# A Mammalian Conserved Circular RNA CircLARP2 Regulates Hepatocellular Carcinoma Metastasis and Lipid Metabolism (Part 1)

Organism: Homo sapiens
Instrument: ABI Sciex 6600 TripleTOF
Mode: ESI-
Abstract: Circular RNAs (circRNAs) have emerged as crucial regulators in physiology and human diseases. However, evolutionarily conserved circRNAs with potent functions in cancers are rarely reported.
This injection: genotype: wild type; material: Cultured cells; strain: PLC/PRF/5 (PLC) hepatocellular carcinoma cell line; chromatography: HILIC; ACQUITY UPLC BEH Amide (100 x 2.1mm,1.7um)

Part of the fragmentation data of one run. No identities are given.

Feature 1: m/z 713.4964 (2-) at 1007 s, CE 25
abundant, above 50% of base peak: m/z 281.2498
less abundant, 15-50%: m/z 253.2182
low abundance, below 15%: m/z 1212.6353, 571.7380, 402.1665, 389.2124, 322.9612, 253.1493, 251.9170, 222.5074, 219.5741, 191.7466, 178.1711, 169.2315, 152.9952, 152.3170, 130.6375, 116.7669

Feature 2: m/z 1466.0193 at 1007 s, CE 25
abundant, above 50% of base peak: m/z 281.2491, 152.9954
less abundant, 15-50%: m/z 417.2446, 279.2346, 255.2341, 253.2180, 215.1496, 78.9583
low abundance, below 15%: m/z 1206.9861, 1139.3497, 969.7477, 554.2443, 482.8279, 482.7443, 305.2484, 295.2653, 215.1288, 160.1797, 133.0448, 82.0897, 82.0027

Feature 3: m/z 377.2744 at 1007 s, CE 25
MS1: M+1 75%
abundant, above 50% of base peak: m/z 301.9039
less abundant, 15-50%: m/z 91.7786, 86.8349, 85.1027

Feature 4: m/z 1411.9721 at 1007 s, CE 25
abundant, above 50% of base peak: m/z 746.1978, 330.2607, 279.2333, 253.2183, 87.1204

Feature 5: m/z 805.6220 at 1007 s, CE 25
abundant, above 50% of base peak: m/z 281.2510
less abundant, 15-50%: m/z 745.5640, 589.1285, 531.5770, 512.8796, 407.1858, 302.8295, 282.2526, 266.1155, 255.2342

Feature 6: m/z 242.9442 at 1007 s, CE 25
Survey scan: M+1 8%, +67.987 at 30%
abundant, above 50% of base peak: m/z 174.9561
less abundant, 15-50%: m/z 146.9608
low abundance, below 15%: m/z 215.9875

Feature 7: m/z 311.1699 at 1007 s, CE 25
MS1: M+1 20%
abundant, above 50% of base peak: m/z 311.1698
less abundant, 15-50%: m/z 174.9562
low abundance, below 15%: m/z 267.0304, 255.1662, 241.0513, 223.0400, 214.9888, 185.1561, 146.9604, 119.9822, 105.9208

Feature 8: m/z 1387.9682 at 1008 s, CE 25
abundant, above 50% of base peak: m/z 281.2499, 253.2184, 152.9960
less abundant, 15-50%: m/z 1050.7281, 267.2338, 255.2330, 236.9314, 117.0116, 104.8953, 80.0240, 78.9582

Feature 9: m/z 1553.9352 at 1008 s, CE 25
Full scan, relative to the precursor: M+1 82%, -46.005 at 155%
abundant, above 50% of base peak: m/z 1341.4144, 559.6624, 554.7303, 281.2487, 182.1158, 121.4659, 110.0578, 100.8608, 100.3268, 80.9651, 77.8849

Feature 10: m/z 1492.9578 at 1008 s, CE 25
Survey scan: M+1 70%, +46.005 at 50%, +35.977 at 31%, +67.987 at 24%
abundant, above 50% of base peak: m/z 281.2495
less abundant, 15-50%: m/z 1424.9531, 307.1494, 282.2530, 279.2346, 255.2342, 253.2179, 152.9958, 78.9581
low abundance, below 15%: m/z 85.8764

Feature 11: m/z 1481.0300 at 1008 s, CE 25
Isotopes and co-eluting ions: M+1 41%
abundant, above 50% of base peak: m/z 281.2495, 152.9955
less abundant, 15-50%: m/z 417.2419, 305.2498, 282.2526, 279.2340, 78.9583
low abundance, below 15%: m/z 1481.0171, 826.5365, 724.5174, 723.5109, 700.5098, 699.4934, 548.8948, 435.2527, 433.2386, 415.2278, 307.2652, 306.2522, 280.2379, 223.9654, 96.9685

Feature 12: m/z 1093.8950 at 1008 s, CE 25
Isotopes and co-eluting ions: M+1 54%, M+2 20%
abundant, above 50% of base peak: m/z 1033.8706, 281.2490
less abundant, 15-50%: m/z 779.6414, 751.6132, 486.5694, 301.9008, 168.0431, 78.9581

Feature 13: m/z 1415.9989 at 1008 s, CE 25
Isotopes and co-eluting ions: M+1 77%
abundant, above 50% of base peak: m/z 281.2496, 269.2495, 253.2186, 152.9957
less abundant, 15-50%: m/z 1415.9825, 687.5002, 671.4703, 417.2437, 405.2421, 389.2115, 267.2346, 255.2348, 78.9581
low abundance, below 15%: m/z 920.5986, 823.4930, 673.4807, 659.4581, 593.3590, 423.2536, 407.2209, 403.2270, 391.2279, 312.3875, 282.2529, 281.2145, 268.2347, 254.2214, 241.2181, 217.1347, 211.0177, 165.9564, 164.8040, 96.9688

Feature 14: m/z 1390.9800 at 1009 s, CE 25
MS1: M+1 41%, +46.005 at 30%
abundant, above 50% of base peak: m/z 281.2505, 255.2336, 152.9954, 78.9582
less abundant, 15-50%: m/z 660.4731, 391.2288, 371.1289, 346.9146, 272.0807, 269.2493, 256.2386, 253.2168, 241.2189, 227.2019, 220.1726

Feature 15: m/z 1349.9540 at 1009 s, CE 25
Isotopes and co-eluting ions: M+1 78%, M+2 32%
abundant, above 50% of base peak: m/z 255.2335
less abundant, 15-50%: m/z 526.7424, 421.8902, 246.2842, 227.2016, 152.9955, 78.9580

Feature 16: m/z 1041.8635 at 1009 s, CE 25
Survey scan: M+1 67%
abundant, above 50% of base peak: m/z 981.8327, 725.5941, 697.5657
less abundant, 15-50%: m/z 196.2098, 82.9525

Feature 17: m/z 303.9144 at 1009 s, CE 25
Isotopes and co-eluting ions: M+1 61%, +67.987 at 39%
abundant, above 50% of base peak: m/z 298.3496, 267.2211, 216.0509, 210.1038, 165.0261, 127.9386

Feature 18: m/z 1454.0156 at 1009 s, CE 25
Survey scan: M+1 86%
abundant, above 50% of base peak: m/z 281.2497
less abundant, 15-50%: m/z 699.5002, 697.4850, 417.2427, 415.2273, 279.2340, 152.9956, 78.9582
low abundance, below 15%: m/z 1454.0173, 435.2534, 433.2374, 96.9689

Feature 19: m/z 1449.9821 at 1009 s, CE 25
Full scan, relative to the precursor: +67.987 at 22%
abundant, above 50% of base peak: m/z 281.2496
less abundant, 15-50%: m/z 1449.9833, 417.2430, 279.2342, 255.2338, 253.2182, 152.9956
low abundance, below 15%: m/z 857.4711, 855.4531, 831.4520, 829.4440, 415.2289, 391.2288, 389.2123, 254.9454, 78.9584

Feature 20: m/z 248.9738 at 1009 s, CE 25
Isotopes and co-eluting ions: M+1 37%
abundant, above 50% of base peak: m/z 248.9741
less abundant, 15-50%: m/z 112.9850
low abundance, below 15%: m/z 180.9735

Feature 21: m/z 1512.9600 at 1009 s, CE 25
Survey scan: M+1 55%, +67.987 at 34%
abundant, above 50% of base peak: m/z 301.9474, 281.2490
less abundant, 15-50%: m/z 436.9942, 344.9512, 262.4652, 188.7336, 126.0018, 116.8459, 99.4774

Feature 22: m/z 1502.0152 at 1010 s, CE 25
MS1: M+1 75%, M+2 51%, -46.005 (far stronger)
abundant, above 50% of base peak: m/z 281.2496
less abundant, 15-50%: m/z 1502.0114, 279.2346, 152.9960, 78.9583
low abundance, below 15%: m/z 398.5384, 341.1662, 245.2988, 222.9181, 138.0842, 129.0157, 108.7177, 106.5532

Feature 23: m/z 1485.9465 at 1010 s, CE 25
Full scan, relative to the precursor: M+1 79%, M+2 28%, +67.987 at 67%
abundant, above 50% of base peak: m/z 1387.0314, 215.1278, 215.1071
less abundant, 15-50%: m/z 316.2438, 282.2986

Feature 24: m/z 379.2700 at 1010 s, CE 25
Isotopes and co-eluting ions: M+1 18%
abundant, above 50% of base peak: m/z 174.9561
less abundant, 15-50%: m/z 301.9527, 242.9442
low abundance, below 15%: m/z 311.1707, 139.0430

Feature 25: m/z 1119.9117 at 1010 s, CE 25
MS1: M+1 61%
abundant, above 50% of base peak: m/z 1059.9023, 249.3019, 247.8596, 168.0439
less abundant, 15-50%: m/z 282.8848, 237.1685

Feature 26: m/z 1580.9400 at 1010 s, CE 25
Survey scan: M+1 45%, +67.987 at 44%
abundant, above 50% of base peak: m/z 1188.0055, 388.0051, 207.2105

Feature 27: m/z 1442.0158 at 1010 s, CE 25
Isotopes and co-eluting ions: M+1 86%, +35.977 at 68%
abundant, above 50% of base peak: m/z 281.2497, 152.9955
less abundant, 15-50%: m/z 417.2432, 267.2340, 78.9582
low abundance, below 15%: m/z 1442.0186, 699.5018, 687.4972, 685.4846, 435.2540, 421.2373, 403.2275, 389.2118, 295.2658, 279.2338, 269.2490, 253.2184, 96.9691

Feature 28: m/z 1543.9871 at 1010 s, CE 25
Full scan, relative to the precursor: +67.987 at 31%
abundant, above 50% of base peak: m/z 281.2496
less abundant, 15-50%: m/z 1475.9907, 855.4675, 417.2448, 279.2347, 152.9954
low abundance, below 15%: m/z 857.4785, 577.7760, 415.2299, 353.5263, 215.9093, 215.8891, 160.9312, 146.9241, 137.2740, 136.1912, 107.9466, 82.2442, 76.3428

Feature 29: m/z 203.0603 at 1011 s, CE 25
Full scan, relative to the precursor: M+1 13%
abundant, above 50% of base peak: m/z 161.0130
less abundant, 15-50%: m/z 203.0608, 114.9380
low abundance, below 15%: m/z 160.8919, 158.9973, 156.9990, 118.9654, 116.9385, 116.9283, 102.9361

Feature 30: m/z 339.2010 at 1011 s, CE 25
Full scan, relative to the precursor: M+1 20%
abundant, above 50% of base peak: m/z 339.2008
low abundance, below 15%: m/z 283.1877, 196.5234, 190.5235, 160.0847, 75.7023

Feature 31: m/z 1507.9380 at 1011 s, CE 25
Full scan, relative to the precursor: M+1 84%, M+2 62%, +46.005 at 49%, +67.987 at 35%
abundant, above 50% of base peak: m/z 281.2494
less abundant, 15-50%: m/z 631.6695, 253.2202, 152.9960, 129.9553, 81.3838

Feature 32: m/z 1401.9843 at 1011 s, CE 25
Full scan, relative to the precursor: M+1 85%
abundant, above 50% of base peak: m/z 281.2496, 255.2339, 253.2181, 152.9956
less abundant, 15-50%: m/z 1401.9829, 673.4843, 671.4684, 417.2427, 391.2272, 389.2112, 78.9582
low abundance, below 15%: m/z 729.5117, 727.4999, 699.5018, 645.4529, 435.2540, 409.2381, 407.2219, 283.2651, 282.2550, 279.2329, 227.2028, 96.9688

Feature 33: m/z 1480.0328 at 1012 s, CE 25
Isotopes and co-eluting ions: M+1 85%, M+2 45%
abundant, above 50% of base peak: m/z 281.2496
less abundant, 15-50%: m/z 417.2426, 305.2498, 152.9955, 78.9583
low abundance, below 15%: m/z 1480.0273, 723.4973, 699.5007, 697.4877, 459.2576, 441.2391, 435.2512, 415.2274, 307.2657, 279.2346, 96.9689

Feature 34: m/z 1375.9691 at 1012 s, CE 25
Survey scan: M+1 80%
abundant, above 50% of base peak: m/z 255.2339, 152.9955
less abundant, 15-50%: m/z 1375.9689, 673.4836, 645.4531, 391.2254, 281.2496, 253.2181, 227.2021, 78.9581
low abundance, below 15%: m/z 969.5106, 781.4466, 674.4841, 644.5634, 581.9219, 581.5468, 534.8016, 506.7060, 417.2444, 409.2356, 389.2099, 381.2076, 368.7011, 363.1941, 305.2808, 245.2512

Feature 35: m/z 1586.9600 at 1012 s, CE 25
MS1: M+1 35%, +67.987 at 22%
abundant, above 50% of base peak: m/z 282.2531, 281.2511
less abundant, 15-50%: m/z 1451.0474, 1366.9735, 448.0811, 319.2485, 169.5531, 168.7997, 97.2822

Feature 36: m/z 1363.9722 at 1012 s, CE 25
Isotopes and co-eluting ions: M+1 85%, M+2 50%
abundant, above 50% of base peak: m/z 255.2333, 152.9952
less abundant, 15-50%: m/z 734.9113, 335.7030, 81.0836

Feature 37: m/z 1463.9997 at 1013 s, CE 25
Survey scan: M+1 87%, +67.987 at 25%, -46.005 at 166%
abundant, above 50% of base peak: m/z 281.2498
less abundant, 15-50%: m/z 1463.9995, 267.2335, 152.9956
low abundance, below 15%: m/z 857.4778, 845.4728, 843.4589, 724.9099, 579.1993, 417.2424, 403.2254, 295.2654, 279.2329, 269.2507, 254.9455, 253.2183, 78.9584

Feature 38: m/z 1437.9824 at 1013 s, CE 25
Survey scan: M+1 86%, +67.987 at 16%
abundant, above 50% of base peak: m/z 1437.9796, 281.2498
less abundant, 15-50%: m/z 843.4530, 831.4619, 417.2431, 267.2332, 255.2341, 253.2193, 152.9955
low abundance, below 15%: m/z 857.4739, 845.4783, 817.4630, 598.6877, 554.6796, 467.3001, 405.2481, 403.2266, 391.2260, 389.2124, 301.8986, 295.2665, 269.2500, 254.9450, 241.2186, 122.1396, 120.1462, 78.9582

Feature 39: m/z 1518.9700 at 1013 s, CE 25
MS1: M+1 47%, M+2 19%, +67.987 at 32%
abundant, above 50% of base peak: m/z 1450.9943, 281.2503
less abundant, 15-50%: m/z 1418.5084, 282.2536, 279.2351, 253.2172, 152.9951
low abundance, below 15%: m/z 263.3847, 217.0943, 216.8028, 216.7829, 188.7552, 185.8503, 155.0484, 150.9560

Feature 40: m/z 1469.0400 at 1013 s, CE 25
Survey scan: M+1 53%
abundant, above 50% of base peak: m/z 281.2499, 152.9958
less abundant, 15-50%: m/z 449.2251, 435.2526, 301.8984, 296.2676, 295.2653, 282.2538, 279.2345, 78.9582
low abundance, below 15%: m/z 1469.0387, 417.2412, 415.2255, 305.0472, 257.0499, 232.2500, 213.9857, 87.9976, 81.0577
